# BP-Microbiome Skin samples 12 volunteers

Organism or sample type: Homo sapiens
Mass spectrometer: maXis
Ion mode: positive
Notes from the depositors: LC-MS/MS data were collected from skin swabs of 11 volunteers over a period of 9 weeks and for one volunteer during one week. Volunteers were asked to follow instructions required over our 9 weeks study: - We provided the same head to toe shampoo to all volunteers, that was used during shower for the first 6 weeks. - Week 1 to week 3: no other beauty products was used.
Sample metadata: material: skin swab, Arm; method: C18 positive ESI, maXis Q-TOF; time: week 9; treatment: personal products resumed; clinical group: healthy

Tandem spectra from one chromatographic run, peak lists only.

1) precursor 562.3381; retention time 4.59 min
87.0828 <77>
140.0727 <63>
184.0749 <89>
228.1305 <72>
265.0821 <81>
271.1560 <75>
294.1725 <71>
301.1588 <100>
323.0670 <95>
345.7774 <67>
355.2379 <84>
360.8766 <75>
449.2113 <69>
449.3040 <68>
505.2476 <80>
519.0089 <65>
541.2802 <79>
562.3398 <61>

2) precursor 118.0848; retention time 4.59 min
100.1663 <2>
113.9720 <20>
118.0840 <100>

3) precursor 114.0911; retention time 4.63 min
77.3341 <21>
96.0777 <30>
97.4966 <21>
114.0893 <100>

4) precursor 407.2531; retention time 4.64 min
139.0514 <100>
163.0782 <56>
165.1221 <52>
168.1889 <44>
209.1495 <59>
217.1420 <89>
237.1480 <42>
251.1115 <47>
259.0999 <67>
306.2137 <44>
327.2184 <42>
363.2187 <41>
371.2515 <48>
389.2579 <51>
391.0445 <41>
402.7432 <46>
405.2263 <82>
405.2925 <48>

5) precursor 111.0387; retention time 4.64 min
87.0013 <16>
88.0186 <72>
93.0725 <51>
100.0313 <48>
111.0413 <100>

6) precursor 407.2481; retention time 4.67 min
109.1079 <68>
111.0706 <62>
215.1897 <54>
243.1707 <52>
274.1074 <49>
277.2099 <69>
278.2469 <52>
279.2126 <67>
309.1603 <100>
324.0008 <55>
337.1129 <45>
347.0583 <60>
347.1102 <48>
374.1889 <49>
388.9991 <54>
390.2509 <57>
391.1822 <45>
405.1765 <55>

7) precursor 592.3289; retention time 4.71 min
89.0567 <91>
125.0550 <74>
131.0565 <88>
166.1173 <67>
171.1303 <96>
174.2259 <90>
231.0286 <71>
235.9739 <77>
257.0670 <67>
276.1749 <88>
323.1855 <100>
324.2485 <83>
351.1626 <67>
361.1983 <83>
455.2065 <65>
539.3081 <70>
589.9042 <74>
590.3884 <87>

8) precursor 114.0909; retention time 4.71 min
84.0543 <2>
114.0906 <100>

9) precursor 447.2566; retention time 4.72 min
83.0585 <76>
99.0930 <79>
109.1099 <80>
125.0683 <90>
140.0659 <76>
149.1270 <87>
204.1343 <89>
207.1418 <100>
219.1797 <71>
224.1162 <80>
226.1445 <97>
227.1294 <81>
247.1391 <83>
250.1578 <90>
285.0940 <79>
331.0484 <84>
429.2406 <96>
445.3650 <90>

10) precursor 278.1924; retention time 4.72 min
95.0836 <68>
125.0994 <62>
149.0250 <48>
149.0930 <45>
155.0869 <35>
175.1533 <51>
192.0845 <48>
205.1182 <57>
217.0728 <70>
228.9302 <41>
230.1410 <54>
232.9542 <53>
233.1379 <100>
235.0342 <52>
259.1093 <64>
259.9644 <62>

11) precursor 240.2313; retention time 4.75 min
97.0984 <7>
101.8627 <8>
105.0330 <14>
109.0662 <12>
125.0904 <11>
151.0752 <12>
157.0960 <15>
158.1517 <12>
163.0770 <11>
170.1511 <12>
183.1779 <11>
185.0877 <9>
198.0984 <15>
204.1568 <15>
210.7767 <11>
221.1203 <11>
224.2380 <11>
240.2318 <100>

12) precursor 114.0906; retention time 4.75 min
81.5453 <23>
88.3358 <34>
114.0897 <100>

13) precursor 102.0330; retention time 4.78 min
88.0194 <100>
89.0229 <58>
97.0261 <83>

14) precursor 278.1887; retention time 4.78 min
80.9452 <24>
97.1005 <30>
117.0724 <48>
147.1093 <28>
155.0894 <31>
165.0736 <21>
171.1407 <100>
179.0794 <38>
180.0838 <26>
191.0830 <93>
203.0650 <30>
204.1003 <48>
205.1041 <30>
233.1331 <44>
243.1614 <23>
260.1665 <40>
275.1088 <34>
278.1870 <57>

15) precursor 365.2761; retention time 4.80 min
134.1378 <83>
155.1045 <81>
185.1261 <86>
187.1521 <73>
209.1786 <73>
215.1375 <73>
218.1923 <88>
221.1445 <60>
223.0644 <73>
240.2319 <66>
255.1221 <63>
262.2134 <100>
278.8909 <65>
286.0877 <59>
287.1041 <75>
305.1923 <60>
314.6764 <92>
349.2182 <65>

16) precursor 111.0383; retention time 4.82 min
77.9982 <43>
87.8620 <43>
88.0205 <100>
97.0290 <48>
97.1006 <8>
99.0148 <49>
101.1119 <38>
111.0393 <43>

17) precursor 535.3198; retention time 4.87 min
159.0935 <56>
163.1129 <46>
184.0765 <100>
217.1217 <49>
235.8183 <72>
249.1686 <46>
250.1612 <59>
255.1632 <48>
266.0741 <68>
275.2079 <46>
278.8874 <54>
307.1609 <54>
393.2179 <61>
419.1971 <61>
486.9716 <59>
495.0547 <47>
515.3212 <50>
533.3040 <86>

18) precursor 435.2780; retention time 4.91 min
97.1024 <73>
121.0329 <64>
139.0466 <81>
140.0658 <70>
143.1101 <100>
149.0589 <66>
158.9604 <88>
174.0972 <81>
209.1148 <69>
229.1438 <73>
239.2156 <86>
306.2205 <76>
358.1593 <72>
367.1197 <66>
373.2739 <73>
399.3907 <68>
417.2411 <72>
435.2718 <97>

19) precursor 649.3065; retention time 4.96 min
135.0831 <31>
155.0705 <68>
168.1113 <43>
171.1067 <41>
173.0887 <33>
183.1133 <34>
187.1054 <36>
206.0872 <33>
209.1492 <44>
217.1051 <66>
337.1060 <40>
393.1617 <33>
411.1963 <34>
433.2123 <31>
517.2172 <32>
590.1592 <37>
647.2204 <39>
649.3127 <100>

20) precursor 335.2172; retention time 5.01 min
111.0790 <88>
149.0784 <91>
159.1134 <78>
188.1130 <82>
203.1584 <85>
220.9077 <80>
222.0793 <91>
252.2656 <60>
280.1034 <63>
280.2532 <100>
281.2491 <83>
283.1526 <54>
304.1300 <82>
305.1535 <75>
311.0821 <88>
313.8264 <60>
317.9461 <85>
319.2768 <57>

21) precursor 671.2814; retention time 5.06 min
194.9356 <29>
206.1160 <24>
212.0777 <24>
229.0717 <31>
243.1644 <25>
245.1213 <26>
263.0699 <24>
288.1960 <27>
301.1041 <24>
325.0643 <25>
383.1750 <30>
410.1574 <25>
617.9340 <27>
625.8162 <24>
654.3107 <24>
667.3624 <26>
669.4182 <26>
671.2853 <100>

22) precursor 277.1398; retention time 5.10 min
89.0547 <39>
112.9916 <45>
127.0771 <55>
133.0828 <39>
149.0201 <83>
165.0887 <41>
191.0779 <45>
195.1048 <36>
218.1037 <37>
219.9041 <32>
230.0805 <43>
233.1331 <35>
234.1419 <39>
239.2032 <34>
244.0888 <47>
261.2479 <42>
270.1554 <38>
277.1358 <100>

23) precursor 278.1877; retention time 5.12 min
91.0505 <75>
95.0485 <93>
95.0912 <83>
105.0737 <25>
125.0326 <82>
143.1076 <100>
155.1436 <8>
166.0504 <76>
179.1057 <90>
180.1795 <76>
190.1824 <8>
191.0872 <51>
205.0866 <54>
211.0971 <51>
233.1633 <28>
235.1680 <99>
242.1576 <70>
259.1666 <90>

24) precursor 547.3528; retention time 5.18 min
86.0692 <44>
141.1029 <42>
143.0816 <60>
155.0646 <40>
189.1204 <53>
216.9164 <45>
233.0694 <47>
275.1977 <44>
329.2098 <41>
347.1062 <42>
347.2210 <44>
408.1427 <50>
457.5121 <44>
511.3051 <50>
514.3417 <41>
537.3429 <56>
545.3635 <53>
547.3589 <100>

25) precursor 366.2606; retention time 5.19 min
83.0874 <40>
101.0736 <60>
118.0464 <51>
151.0947 <44>
158.9602 <42>
164.1085 <49>
184.1099 <42>
203.1808 <38>
210.1162 <47>
287.2007 <35>
302.3156 <37>
321.2258 <35>
347.1798 <46>
348.2582 <100>
348.3030 <51>
349.2536 <40>
349.2832 <37>
366.2613 <81>

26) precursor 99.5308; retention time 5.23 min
79.0162 <22>
81.5221 <25>
88.0225 <48>
90.5230 <26>
97.8444 <11>
99.5309 <100>

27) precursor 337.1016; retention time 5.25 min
91.0526 <43>
125.0951 <39>
127.0302 <34>
149.0616 <35>
155.1366 <47>
193.0889 <36>
221.1532 <31>
250.1548 <39>
251.0737 <56>
269.1928 <45>
301.2078 <34>
303.1534 <43>
315.1805 <39>
319.2948 <42>
320.3137 <48>
335.1812 <47>
335.2214 <28>
337.1027 <100>

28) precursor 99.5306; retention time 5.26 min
79.0144 <92>
80.9916 <100>
83.0458 <56>
88.0234 <96>

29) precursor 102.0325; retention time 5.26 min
79.0172 <93>
79.0568 <10>
79.0727 <22>
88.0235 <100>
97.0267 <81>

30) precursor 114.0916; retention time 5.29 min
90.0215 <27>
114.0919 <100>

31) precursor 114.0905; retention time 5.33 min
100.9680 <23>
114.0905 <100>

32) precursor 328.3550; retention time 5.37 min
85.0634 <42>
117.0552 <46>
123.1373 <35>
136.1195 <49>
151.0999 <39>
165.1273 <37>
171.1174 <38>
216.0654 <45>
226.2164 <55>
234.9033 <44>
267.1776 <34>
267.2296 <34>
276.2112 <32>
283.2531 <32>
291.0887 <50>
291.1963 <68>
293.2396 <38>
328.3589 <100>

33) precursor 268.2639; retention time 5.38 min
117.0724 <42>
141.1597 <29>
155.1860 <38>
169.0433 <28>
178.1362 <30>
185.1258 <36>
191.1764 <28>
247.0797 <42>
256.0879 <23>
268.2661 <100>

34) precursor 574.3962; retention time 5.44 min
90.9711 <46>
99.0456 <60>
99.0812 <58>
139.1053 <49>
199.1690 <75>
211.1503 <54>
221.1147 <49>
245.1339 <52>
264.1642 <58>
275.2078 <47>
461.1725 <55>
469.2289 <54>
492.2057 <47>
521.3177 <82>
537.3360 <47>
538.3405 <100>
556.9940 <53>
565.2771 <47>

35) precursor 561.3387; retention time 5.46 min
95.0468 <50>
125.0907 <42>
129.0706 <48>
186.9209 <47>
261.1134 <42>
267.2200 <44>
293.2126 <46>
310.7740 <56>
324.8640 <46>
326.6723 <51>
366.1610 <50>
422.2880 <50>
426.0137 <49>
506.1877 <44>
528.4867 <58>
529.2776 <46>
554.8521 <43>
559.3344 <100>

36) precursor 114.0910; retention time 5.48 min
79.5756 <17>
114.0904 <100>

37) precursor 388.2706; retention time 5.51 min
93.0667 <82>
97.0965 <88>
165.1680 <100>
267.0865 <55>
279.1992 <73>
287.0698 <88>
295.0942 <77>
306.9062 <80>
312.1173 <72>
314.2245 <98>
326.2912 <90>
337.2404 <45>
346.1403 <87>
370.3110 <73>
371.2680 <60>
373.1665 <85>
383.1400 <90>
388.2700 <58>

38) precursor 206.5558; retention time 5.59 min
105.0314 <100>
106.0358 <52>
108.9750 <46>
110.0734 <42>
121.0745 <5>
159.1208 <29>
160.9978 <50>
161.1964 <19>
162.0658 <60>
174.0211 <52>
194.9522 <35>
197.0088 <36>

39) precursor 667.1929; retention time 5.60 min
101.0558 <32>
139.0419 <26>
189.1222 <26>
205.0100 <24>
257.1418 <26>
263.2020 <29>
351.1735 <25>
353.0776 <100>
354.0741 <25>
355.0825 <35>
355.1971 <25>
459.2316 <25>
459.2785 <29>
492.2141 <36>
497.0553 <25>
520.6230 <24>
647.4586 <25>
652.2881 <26>

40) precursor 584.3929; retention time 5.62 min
99.0811 <44>
101.0581 <42>
149.0566 <26>
177.1135 <36>
209.1954 <28>
248.1746 <30>
261.2095 <28>
284.1833 <79>
285.1920 <100>
286.1848 <29>
292.2089 <35>
313.1260 <32>
332.3264 <27>
337.0925 <28>
341.0981 <34>
379.1657 <37>
533.3093 <29>
545.3632 <27>

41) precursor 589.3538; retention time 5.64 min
83.0549 <26>
95.0913 <23>
120.9538 <45>
172.9712 <27>
275.1879 <24>
284.2108 <27>
289.1439 <100>
289.1845 <45>
290.1443 <42>
291.1802 <24>
301.2318 <25>
313.3689 <25>
321.1623 <32>
363.2148 <27>
438.1244 <26>
441.7520 <26>
509.3094 <26>
569.3679 <25>

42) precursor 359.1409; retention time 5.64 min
93.0725 <43>
95.0894 <50>
99.0812 <41>
149.0584 <37>
151.0754 <48>
154.9440 <31>
156.1757 <38>
163.0758 <47>
167.1463 <59>
190.9594 <31>
195.1300 <42>
217.1889 <38>
231.1101 <31>
305.1085 <63>
341.1398 <57>
342.1281 <38>
357.3248 <47>
359.1372 <100>

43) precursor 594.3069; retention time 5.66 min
119.0877 <27>
139.1122 <25>
171.1015 <31>
193.1134 <32>
239.0557 <27>
241.1688 <25>
259.7367 <30>
267.1577 <39>
275.1151 <33>
311.1217 <100>
311.2361 <29>
314.9753 <23>
316.9541 <27>
329.1411 <30>
409.1712 <32>
419.2330 <24>
557.3685 <30>
578.3916 <34>

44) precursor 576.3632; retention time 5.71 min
107.0802 <48>
118.0810 <48>
140.0592 <40>
151.0703 <41>
163.1100 <54>
207.1043 <42>
211.1751 <46>
219.0087 <39>
292.1474 <49>
313.1397 <51>
351.2142 <40>
361.2053 <37>
405.2283 <44>
443.0852 <40>
448.1166 <40>
503.3326 <40>
538.3382 <43>
541.3497 <100>

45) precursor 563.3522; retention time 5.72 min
173.1357 <38>
191.1047 <29>
249.0457 <39>
254.1317 <28>
263.1599 <41>
315.1940 <39>
335.2461 <35>
345.2085 <100>
366.2135 <34>
373.2168 <33>
373.2966 <31>
395.0639 <31>
404.7318 <29>
421.2623 <36>
445.2386 <28>
447.2711 <30>
449.2148 <28>
504.3499 <35>

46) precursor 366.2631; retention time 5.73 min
93.0859 <95>
101.0598 <80>
114.0570 <83>
147.1164 <73>
156.0787 <85>
159.1133 <92>
172.9372 <73>
191.1406 <92>
193.1412 <77>
199.1632 <83>
208.1415 <82>
214.1381 <83>
215.0904 <85>
233.1792 <82>
235.1195 <79>
238.0150 <85>
271.2841 <100>
348.1181 <77>

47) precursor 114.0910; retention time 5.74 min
113.4972 <13>
114.0592 <7>
114.0905 <100>
114.1972 <9>

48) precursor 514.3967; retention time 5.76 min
131.0679 <25>
131.0861 <27>
133.1035 <26>
189.1096 <29>
209.1609 <31>
227.1621 <28>
245.2271 <26>
258.2940 <26>
290.9767 <25>
301.1455 <28>
330.9074 <25>
410.3346 <31>
422.7044 <27>
461.3131 <26>
467.7012 <32>
475.0904 <29>
497.3592 <57>
514.4029 <100>

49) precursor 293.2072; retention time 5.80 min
91.0563 <34>
95.0505 <27>
126.0639 <38>
127.8536 <17>
137.0937 <25>
151.1143 <29>
157.0935 <24>
183.1698 <21>
223.1350 <30>
232.0537 <35>
235.1985 <15>
240.0556 <27>
251.1835 <20>
275.2007 <86>
276.9381 <28>
277.2095 <16>
291.1595 <20>
293.2105 <100>

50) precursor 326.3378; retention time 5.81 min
95.0835 <44>
102.1156 <31>
111.0432 <37>
121.1006 <27>
156.8619 <5>
170.0863 <54>
180.1395 <19>
192.1890 <37>
230.0804 <38>
233.1816 <31>
245.0432 <40>
265.1404 <35>
269.1434 <39>
291.1595 <32>
298.1685 <30>
307.1498 <59>
309.1698 <30>
326.3404 <100>

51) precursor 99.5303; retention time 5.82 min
78.5238 <39>
82.0109 <22>
88.0210 <49>
90.5240 <66>
91.9500 <15>
92.4960 <55>
99.5307 <100>

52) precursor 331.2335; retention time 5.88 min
107.0884 <53>
125.0237 <45>
147.0849 <33>
149.0566 <100>
150.0653 <40>
155.1239 <50>
173.1148 <33>
178.1307 <33>
219.2118 <35>
263.8795 <34>
271.2087 <57>
272.2144 <40>
277.2127 <38>
279.2354 <42>
289.0230 <37>
294.8993 <40>
305.8968 <47>
329.3827 <39>

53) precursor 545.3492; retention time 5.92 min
107.0823 <100>
109.0995 <72>
125.0971 <72>
204.1484 <75>
247.0608 <68>
262.9279 <70>
329.2458 <85>
330.2566 <89>
337.1928 <65>
351.1660 <65>
351.8965 <69>
357.1609 <79>
405.2361 <70>
431.2729 <70>
458.2309 <77>
485.2220 <68>
499.4957 <73>
543.3500 <79>

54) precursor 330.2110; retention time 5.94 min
91.0564 <56>
94.9867 <44>
100.0731 <50>
113.0762 <53>
149.0629 <100>
169.0795 <69>
171.1616 <46>
185.1232 <59>
210.1944 <55>
221.1827 <59>
249.2187 <44>
263.2248 <69>
268.2688 <41>
279.1960 <44>
311.2155 <61>
313.1785 <72>
313.2071 <57>
328.3719 <48>

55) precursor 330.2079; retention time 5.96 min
91.0526 <72>
94.9944 <59>
97.1024 <48>
99.0811 <69>
121.1073 <46>
131.0815 <47>
149.0591 <100>
149.0881 <64>
189.1095 <77>
259.2181 <48>
266.9403 <59>
268.2620 <53>
269.2545 <58>
279.1228 <58>
291.1835 <66>
293.2088 <55>
313.1750 <85>
316.7527 <47>

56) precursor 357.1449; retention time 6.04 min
112.0826 <35>
148.0582 <35>
185.0336 <36>
214.9736 <30>
217.1359 <31>
243.8838 <36>
253.2072 <28>
258.1915 <29>
263.2534 <27>
269.2412 <31>
273.1238 <28>
275.2074 <38>
292.1067 <29>
296.2972 <35>
297.3041 <49>
330.7624 <34>
355.1594 <40>
357.1470 <100>

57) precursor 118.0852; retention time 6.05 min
116.9712 <14>
118.0851 <100>

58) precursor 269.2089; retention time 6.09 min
83.0857 <30>
95.0855 <23>
97.0985 <24>
137.1358 <21>
154.0637 <24>
165.1272 <31>
206.1988 <27>
212.0777 <24>
223.1994 <31>
223.2333 <29>
224.2175 <29>
235.1989 <19>
236.9643 <22>
251.1905 <29>
253.2139 <21>
253.2360 <28>
267.0151 <28>
269.2060 <100>

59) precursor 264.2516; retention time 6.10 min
89.0548 <8>
107.0716 <32>
135.1202 <46>
141.1621 <34>
142.0918 <31>
144.9927 <13>
147.1141 <22>
185.1935 <27>
206.1474 <35>
219.9191 <26>
234.2212 <36>
234.2456 <13>
247.2266 <100>
248.2221 <25>
249.1716 <44>
256.1611 <37>
261.0651 <42>

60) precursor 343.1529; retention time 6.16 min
86.0968 <13>
105.0317 <46>
110.0483 <10>
131.0836 <8>
163.0743 <100>
164.0768 <45>
182.0603 <11>
185.0255 <9>
253.2419 <10>
261.0422 <10>
282.1263 <9>
290.1156 <9>
291.2680 <7>
307.1462 <9>
307.1880 <6>
309.2297 <11>
325.2682 <11>
341.2090 <5>

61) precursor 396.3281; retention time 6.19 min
85.0963 <27>
89.0585 <20>
147.1453 <29>
149.0953 <21>
169.0638 <26>
239.1455 <37>
263.1438 <23>
270.2338 <31>
275.2668 <20>
277.1797 <20>
297.2338 <100>
298.2296 <22>
303.2221 <25>
341.1907 <23>
352.1873 <23>
377.1877 <21>
379.3077 <28>
380.3073 <23>

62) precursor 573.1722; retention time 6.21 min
95.0486 <18>
109.1036 <22>
123.1128 <17>
137.0611 <20>
140.0657 <17>
171.1015 <20>
227.0210 <16>
255.1309 <17>
282.1230 <17>
283.1322 <18>
362.9151 <19>
363.9611 <16>
371.1646 <23>
410.7852 <17>
486.7117 <17>
500.2689 <16>
571.4040 <18>
573.1683 <100>

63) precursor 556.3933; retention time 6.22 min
87.0494 <34>
93.0686 <28>
100.1147 <34>
125.0904 <27>
155.1016 <36>
191.1453 <26>
193.1576 <34>
214.1640 <28>
220.9370 <32>
227.2017 <100>
249.0833 <31>
268.1854 <39>
271.2216 <28>
464.3961 <33>
495.3102 <32>
539.3323 <34>
539.3737 <36>
540.3826 <36>

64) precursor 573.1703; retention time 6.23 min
84.0524 <40>
93.0724 <34>
158.1043 <27>
195.1353 <26>
209.1550 <33>
214.9124 <29>
243.1703 <28>
285.1798 <27>
290.1496 <28>
291.1629 <26>
343.2759 <26>
355.2494 <32>
371.1490 <27>
439.2856 <27>
443.1690 <28>
567.4051 <31>
571.3563 <31>
573.1716 <100>

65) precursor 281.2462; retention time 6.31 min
91.0564 <55>
95.0849 <100>
105.0677 <67>
107.0844 <50>
121.1057 <55>
125.1350 <50>
127.0772 <55>
129.0930 <51>
133.0989 <54>
139.1451 <54>
153.1236 <53>
162.1367 <52>
183.1377 <56>
193.1566 <59>
193.1882 <55>
259.1189 <55>
263.2377 <77>
281.2441 <84>

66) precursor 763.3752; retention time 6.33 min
204.0462 <4>
221.0505 <5>
307.1500 <4>
321.1404 <14>
365.1393 <24>
366.1423 <8>
399.2623 <6>
401.2562 <5>
421.2341 <100>
422.2356 <26>
423.2387 <9>
423.2898 <4>

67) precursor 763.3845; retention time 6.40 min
105.0622 <28>
150.1213 <32>
277.1895 <35>
280.1995 <32>
288.9249 <29>
305.1704 <30>
321.1474 <37>
353.8904 <34>
380.3312 <31>
421.2277 <100>
421.2424 <80>
424.8645 <29>
453.2652 <32>
579.2521 <33>
604.5012 <46>
614.7792 <28>
628.4387 <28>
663.4896 <36>

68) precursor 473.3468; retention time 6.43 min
127.0770 <55>
149.1001 <49>
187.1488 <55>
193.1216 <74>
219.1323 <53>
262.0613 <54>
263.2405 <51>
265.1404 <66>
279.8936 <58>
318.2294 <57>
374.1960 <48>
394.3516 <57>
419.2166 <58>
439.3105 <51>
439.3563 <61>
453.3288 <100>
455.3458 <53>
467.6920 <53>

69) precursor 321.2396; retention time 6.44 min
89.0640 <26>
95.0795 <42>
111.1144 <30>
119.0898 <50>
137.0121 <33>
161.1330 <23>
195.1324 <39>
226.2308 <26>
263.9988 <28>
273.1301 <26>
287.2411 <42>
289.9936 <43>
303.0418 <35>
303.2218 <35>
305.2612 <39>
306.2722 <25>
319.2300 <30>
321.2352 <100>

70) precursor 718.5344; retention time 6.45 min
89.0584 <20>
133.0849 <59>
177.1370 <25>
189.0053 <20>
222.1322 <21>
239.1661 <21>
304.1953 <24>
337.2153 <20>
365.2476 <25>
371.1678 <32>
373.1581 <20>
424.2991 <22>
461.2481 <21>
496.3324 <22>
619.4357 <20>
701.5056 <36>
715.4999 <25>
718.5314 <100>

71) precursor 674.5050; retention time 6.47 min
107.0822 <25>
133.0883 <55>
140.0656 <26>
155.1783 <27>
175.1013 <41>
199.2050 <27>
243.2415 <28>
349.2609 <27>
353.2026 <28>
357.2256 <27>
371.1491 <26>
438.3691 <26>
469.2924 <32>
542.8029 <26>
575.4213 <31>
620.3369 <25>
656.4266 <25>
674.5054 <100>

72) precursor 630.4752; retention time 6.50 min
133.0842 <23>
155.1807 <24>
163.0642 <26>
228.2055 <25>
229.1615 <22>
239.0831 <26>
265.1565 <27>
283.1789 <32>
293.1947 <26>
298.2610 <25>
304.2162 <26>
331.1889 <25>
406.1125 <28>
505.9224 <31>
507.2961 <27>
529.2715 <25>
613.4319 <47>
630.4739 <100>

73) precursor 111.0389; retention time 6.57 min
79.0179 <90>
90.0085 <100>
91.0222 <67>
97.0299 <81>
99.0167 <63>
106.0133 <30>
107.0227 <70>
108.0163 <75>
111.0391 <68>

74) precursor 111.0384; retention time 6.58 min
79.0126 <87>
88.0167 <94>
91.0203 <72>
96.0085 <100>
106.0379 <58>
